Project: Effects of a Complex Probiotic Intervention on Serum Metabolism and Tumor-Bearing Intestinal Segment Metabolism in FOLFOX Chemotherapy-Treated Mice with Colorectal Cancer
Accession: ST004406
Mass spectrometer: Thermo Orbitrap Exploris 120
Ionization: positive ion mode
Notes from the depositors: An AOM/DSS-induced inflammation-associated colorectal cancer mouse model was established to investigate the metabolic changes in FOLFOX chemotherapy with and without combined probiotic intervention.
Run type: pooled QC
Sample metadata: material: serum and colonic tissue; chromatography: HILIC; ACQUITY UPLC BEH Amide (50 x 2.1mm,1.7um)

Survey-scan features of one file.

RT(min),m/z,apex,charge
4.40,449.077,7.8e5,1
4.40,690.597,3.8e5,-
4.40,690.347,3.7e5,2
4.40,457.252,3.5e5,1
4.40,771.875,2.6e5,-
4.40,488.258,2.6e5,-
4.41,305.001,5.5e5,-
4.41,205.118,5.1e5,-
4.42,283.019,2.7e6,1
4.42,271.152,2.3e6,2
4.42,261.037,1.1e6,1
4.42,243.026,8.4e5,-
4.42,278.063,7.0e5,-
4.42,225.016,6.6e5,-
4.42,149.128,6.1e5,-
4.42,521.067,5.9e5,-
4.42,298.993,5.6e5,-
4.42,320.975,4.6e5,-
4.42,543.049,4.0e5,-
4.42,541.298,3.4e5,1
4.42,127.039,2.9e5,-
4.42,88.076,2.8e5,-
4.42,207.005,2.8e5,-
4.43,718.379,4.9e5,-
4.43,489.231,4.4e5,2
4.43,419.225,4.3e5,1
4.43,402.979,3.5e5,-
4.43,142.948,3.1e5,-
4.44,170.058,9.0e5,-
4.44,664.172,2.7e5,-
4.46,293.098,1.5e6,1
4.46,235.071,1.3e6,1
4.46,266.160,1.1e6,1
4.46,235.092,9.9e5,-
4.47,584.133,1.2e6,-
4.47,402.056,9.2e5,1
4.47,424.038,3.8e5,-
4.47,314.668,3.1e5,-
4.48,433.216,2.5e5,-
4.48,283.967,2.4e5,-
4.49,233.149,2.6e6,1
4.49,244.165,9.0e5,1
4.49,517.742,2.7e5,2
4.49,387.089,2.6e5,-
4.50,338.076,1.8e6,1
4.50,389.132,5.8e5,-
4.50,422.978,2.5e5,-
4.51,164.008,1.5e6,-
4.51,305.027,1.4e6,1
4.51,424.065,1.1e6,1
4.51,302.164,9.8e5,2
4.51,446.047,3.9e5,-
4.51,179.982,3.9e5,-
4.51,375.098,3.3e5,-
4.51,543.075,2.9e5,-
4.51,565.084,2.4e5,-
4.52,220.003,5.0e5,-
4.52,304.161,4.0e5,-
4.52,565.937,3.1e5,-
4.52,299.970,2.7e5,-
4.53,605.310,1.5e6,2
4.55,350.067,2.1e6,1
4.55,556.138,6.1e5,-
4.55,1019.120,3.8e5,-
4.55,1019.264,3.3e5,-
4.55,174.112,2.9e5,-
4.56,464.081,9.8e5,-
4.56,754.179,6.9e5,-
4.56,307.083,6.4e5,-
4.56,479.254,2.8e5,-
4.57,635.141,1.0e6,1
4.57,509.607,4.8e5,3
4.57,651.115,4.7e5,-
4.57,669.079,3.8e5,-
4.58,763.907,6.2e5,2
4.58,681.048,4.4e5,3
4.58,601.335,4.2e5,1
4.58,368.077,3.0e5,-
4.58,389.105,2.6e5,-
4.59,671.044,5.6e5,3
4.59,415.135,4.2e5,-
4.59,457.258,3.6e5,2
4.60,325.092,8.9e5,-
4.60,234.087,3.2e5,-
4.60,315.700,2.6e5,-
4.61,347.074,8.4e5,-
4.61,98.985,5.5e5,-
4.61,455.155,4.2e5,-
4.61,1045.534,4.0e5,2
4.61,344.211,2.4e5,-
4.62,185.071,3.3e6,-
4.62,286.087,2.3e6,1
4.62,619.340,1.6e6,-
4.62,524.958,1.0e6,3
4.62,394.087,9.8e5,-
4.62,304.032,7.1e5,-
4.62,389.120,6.6e5,-
4.62,539.290,5.3e5,-
4.62,366.053,4.9e5,-
4.62,1114.172,4.5e5,-
4.62,992.796,4.4e5,-
4.62,1114.458,3.2e5,-
4.62,796.226,3.0e5,-
4.63,222.029,2.0e6,-
4.63,342.017,1.3e6,-
4.63,125.000,1.1e6,-
4.63,86.096,8.3e5,-
4.63,487.099,7.9e5,-
4.63,720.363,6.5e5,-
4.63,204.147,5.3e5,-
4.63,341.988,3.9e5,-
4.63,352.064,3.1e5,-
4.63,521.968,2.9e5,-
4.63,1114.319,2.8e5,-
4.63,585.074,2.5e5,-
4.65,618.354,1.1e6,3
4.65,992.677,4.5e5,-
4.65,304.098,3.4e5,-
4.65,499.973,2.9e5,-
4.65,560.286,2.8e5,2
4.65,507.072,2.5e5,-
4.66,184.093,1.3e6,-
4.67,582.806,8.5e5,2
4.67,951.214,4.5e5,-
4.67,363.999,4.0e5,-
4.67,655.792,3.3e5,-
4.67,421.983,2.5e5,-
4.68,345.078,9.2e5,-
4.68,765.090,3.5e5,-
4.69,474.754,4.3e5,-
4.69,443.965,3.4e5,-
4.70,375.224,1.7e6,-
4.70,326.014,5.2e5,-
4.70,771.334,3.0e5,-
4.71,437.261,2.6e6,2
4.71,340.028,1.1e6,-
4.71,442.747,7.1e5,2
4.71,425.207,5.7e5,-
4.71,372.556,4.7e5,3
4.71,309.166,2.6e5,-
4.72,478.769,2.0e6,2
4.72,323.698,1.3e6,-
4.72,332.686,3.1e5,-
4.72,869.474,3.0e5,-
4.75,293.098,1.6e6,1
4.75,316.690,1.1e6,-
4.75,451.240,8.2e5,3
4.75,315.080,4.2e5,-
4.75,832.086,2.6e5,-
4.77,300.683,8.8e5,2
4.77,590.825,3.6e5,-
4.77,673.299,3.0e5,2
4.77,664.786,2.4e5,-
4.78,133.097,1.5e6,1
4.78,148.060,7.8e5,-
4.78,662.694,7.5e5,-
4.78,480.777,7.3e5,2
4.78,724.384,6.1e5,-
4.78,663.362,4.9e5,-
4.78,692.713,2.8e5,-
4.79,116.070,2.4e6,1
4.79,197.101,7.7e5,-
4.79,358.185,3.9e5,-
4.79,295.078,3.3e5,-
4.79,115.086,2.9e5,-
4.80,328.695,2.8e6,2
4.80,346.009,6.3e5,-
4.81,175.111,1.0e6,-
4.82,546.806,8.8e5,2
4.82,364.873,5.0e5,3
4.82,175.103,2.5e5,-
4.84,130.097,2.5e5,-
4.85,158.092,3.2e6,1
4.85,189.135,2.5e6,-
4.85,176.116,2.0e6,-
4.85,561.285,4.8e5,2
4.85,205.154,3.0e5,-
4.86,301.152,1.9e6,1
4.86,84.081,7.6e5,-
4.86,157.108,3.2e5,-
4.87,130.086,2.1e6,1
4.87,364.203,1.2e6,2
4.87,157.080,6.5e5,-
4.87,704.841,3.2e5,2
4.87,305.186,2.4e5,-
4.88,325.160,9.7e5,1
4.88,169.094,4.1e5,-
4.89,185.116,6.1e5,2
4.89,751.073,3.5e5,-
4.90,252.163,2.8e5,-
4.91,434.741,4.0e5,2
4.91,272.172,3.4e5,-
4.93,514.292,7.5e5,2
4.93,110.071,5.4e5,-
4.93,916.276,2.6e5,3
4.93,1030.935,2.5e5,-
4.94,491.763,5.3e5,-
4.94,916.388,3.7e5,-
4.94,240.111,3.2e5,-
4.94,280.661,2.5e5,-
4.95,341.218,3.1e5,-
4.95,916.723,2.8e5,-
4.96,161.128,2.4e6,1
4.96,230.635,3.9e5,-
4.96,427.733,3.6e5,2
4.96,385.716,3.4e5,2
4.97,233.642,4.4e5,2
4.97,260.148,4.3e5,-
4.97,484.754,3.0e5,2
4.98,273.653,2.3e6,2
5.01,298.187,3.2e5,-
5.01,214.647,2.7e5,-
5.01,422.748,2.5e5,2
5.03,175.143,1.8e6,1
5.03,151.061,3.7e5,-
5.03,106.086,3.0e5,-
5.05,323.205,4.8e5,2
5.05,179.128,3.9e5,-
5.07,243.157,6.4e5,-
5.08,294.682,2.9e5,-
5.08,186.123,2.6e5,-
5.09,152.070,5.1e5,-
5.09,278.881,3.3e5,-
5.09,316.198,3.2e5,2
5.09,208.155,2.9e5,-
5.09,259.176,2.7e5,2
5.11,188.176,2.3e6,1
5.11,185.128,2.7e5,-
5.13,251.166,5.7e5,2
5.13,262.907,3.7e5,-
5.14,276.196,4.9e5,1
5.14,74.060,4.5e5,-
5.14,279.677,3.8e5,2
5.14,308.188,3.7e5,2
5.14,226.180,3.3e5,-
5.14,300.892,2.7e5,-
5.15,151.625,3.4e6,2
5.15,228.196,5.1e5,1
5.15,288.253,3.0e5,1
5.15,126.055,2.4e5,-
5.16,104.070,5.4e5,-
5.17,122.081,1.1e6,-
5.17,179.118,4.1e5,-
5.17,123.055,2.5e5,-
5.19,114.066,2.9e6,-
5.19,616.177,2.8e5,1
5.19,165.102,2.6e5,-
5.22,142.948,7.5e5,-
5.22,158.922,4.6e5,-
5.25,114.066,2.5e6,-
5.25,147.113,2.0e6,-
5.25,120.081,4.5e5,-
5.25,220.925,4.2e5,-
5.26,158.165,3.5e6,1
5.26,144.982,1.3e6,1
5.26,137.107,2.8e5,-
5.26,165.138,2.5e5,-
5.27,164.930,3.4e5,-
5.27,180.904,3.0e5,-
5.27,236.899,2.4e5,-
5.30,72.081,7.9e5,1
5.30,89.107,5.4e5,-
5.31,146.165,3.7e5,-
5.43,130.159,9.9e5,1
5.62,74.096,1.7e6,-
5.66,74.096,2.5e6,-
5.69,83.060,1.8e6,-
5.78,74.096,3.2e6,-
